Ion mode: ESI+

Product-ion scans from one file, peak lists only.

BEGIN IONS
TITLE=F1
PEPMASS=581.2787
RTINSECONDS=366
581.2806 100
END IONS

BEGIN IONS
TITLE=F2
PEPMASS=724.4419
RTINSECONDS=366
54.0094 100
309.2071 24
543.3903 44
559.2990 16
559.3835 22
576.3243 80
577.3290 24
705.4428 16
721.4374 22
724.4401 34
END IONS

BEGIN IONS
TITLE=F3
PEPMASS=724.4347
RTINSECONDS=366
73.0283 8
133.0851 6
707.4080 16
724.4349 100
END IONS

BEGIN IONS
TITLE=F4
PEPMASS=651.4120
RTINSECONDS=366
651.4114 100
END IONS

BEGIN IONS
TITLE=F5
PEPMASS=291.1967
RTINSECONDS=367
54.0095 100
68.0124 14
227.1757 5
251.1662 9
291.1971 18
END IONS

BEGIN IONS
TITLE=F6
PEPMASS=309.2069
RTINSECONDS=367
309.2080 100
END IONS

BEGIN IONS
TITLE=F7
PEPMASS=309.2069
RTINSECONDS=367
273.1846 36
291.1984 100
309.2084 37
END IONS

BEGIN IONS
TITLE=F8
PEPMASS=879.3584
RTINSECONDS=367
512.2054 18
543.2271 33
847.3372 8
879.3634 100
END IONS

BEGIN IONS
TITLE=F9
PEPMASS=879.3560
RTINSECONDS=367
54.0094 100
68.0121 14
211.1694 14
440.1827 17
459.2227 52
476.2489 43
481.2040 17
576.3224 43
677.2810 15
879.3558 36
END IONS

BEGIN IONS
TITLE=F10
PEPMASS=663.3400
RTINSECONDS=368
663.3404 100
END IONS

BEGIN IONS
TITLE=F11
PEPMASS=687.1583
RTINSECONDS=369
687.1570 100
END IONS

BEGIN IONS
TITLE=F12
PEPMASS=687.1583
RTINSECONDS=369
393.0639 100
555.1177 4
687.1605 3
END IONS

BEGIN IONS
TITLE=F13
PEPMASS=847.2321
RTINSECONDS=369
847.2301 100
END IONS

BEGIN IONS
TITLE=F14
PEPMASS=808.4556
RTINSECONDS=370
791.4287 17
808.4570 100
END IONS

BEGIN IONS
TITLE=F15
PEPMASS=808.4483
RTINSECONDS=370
54.0094 100
541.3730 19
559.3831 21
660.3440 48
693.2035 37
703.4259 27
721.4361 27
738.4521 17
739.4491 18
808.4514 19
END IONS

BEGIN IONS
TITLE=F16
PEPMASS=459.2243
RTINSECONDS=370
459.2235 100
END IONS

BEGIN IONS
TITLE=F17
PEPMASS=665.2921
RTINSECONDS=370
54.0092 49
68.0118 7
459.2235 100
460.2275 25
494.2595 19
499.2151 7
643.3169 7
660.3450 27
661.3475 9
665.2910 12
END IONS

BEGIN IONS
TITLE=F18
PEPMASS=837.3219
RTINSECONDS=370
837.3214 100
END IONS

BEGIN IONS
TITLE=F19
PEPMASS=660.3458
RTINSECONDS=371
660.3449 100
END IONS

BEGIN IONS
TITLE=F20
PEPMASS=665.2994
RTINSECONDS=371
619.2947 2
665.3019 100
END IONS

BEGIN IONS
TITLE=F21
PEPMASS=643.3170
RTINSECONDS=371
54.0095 100
68.0123 14
404.7316 7
413.2445 11
576.3228 9
590.3015 8
617.2610 9
621.1816 20
622.1846 7
643.3173 21
END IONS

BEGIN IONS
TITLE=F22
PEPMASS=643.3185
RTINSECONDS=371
73.0285 50
615.3220 100
643.3123 87
END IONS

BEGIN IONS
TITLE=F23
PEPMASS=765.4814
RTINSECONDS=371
765.4803 100
END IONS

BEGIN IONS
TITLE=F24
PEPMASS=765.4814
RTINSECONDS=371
421.3495 100
439.3612 83
765.4854 56
END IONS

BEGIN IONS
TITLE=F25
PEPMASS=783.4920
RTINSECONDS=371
783.4914 100
END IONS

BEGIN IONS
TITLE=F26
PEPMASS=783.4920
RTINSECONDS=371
421.3472 79
439.3608 100
END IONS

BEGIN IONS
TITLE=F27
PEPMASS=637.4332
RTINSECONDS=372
637.4330 100
END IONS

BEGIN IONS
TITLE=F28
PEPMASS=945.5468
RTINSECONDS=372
945.5451 100
END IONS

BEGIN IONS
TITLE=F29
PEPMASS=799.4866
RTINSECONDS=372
799.4864 100
END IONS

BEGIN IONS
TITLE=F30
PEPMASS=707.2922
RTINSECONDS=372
54.0094 100
68.0121 15
301.1190 13
333.1447 8
576.3217 6
643.3165 9
660.3432 37
661.3467 12
665.2985 8
707.2925 42
END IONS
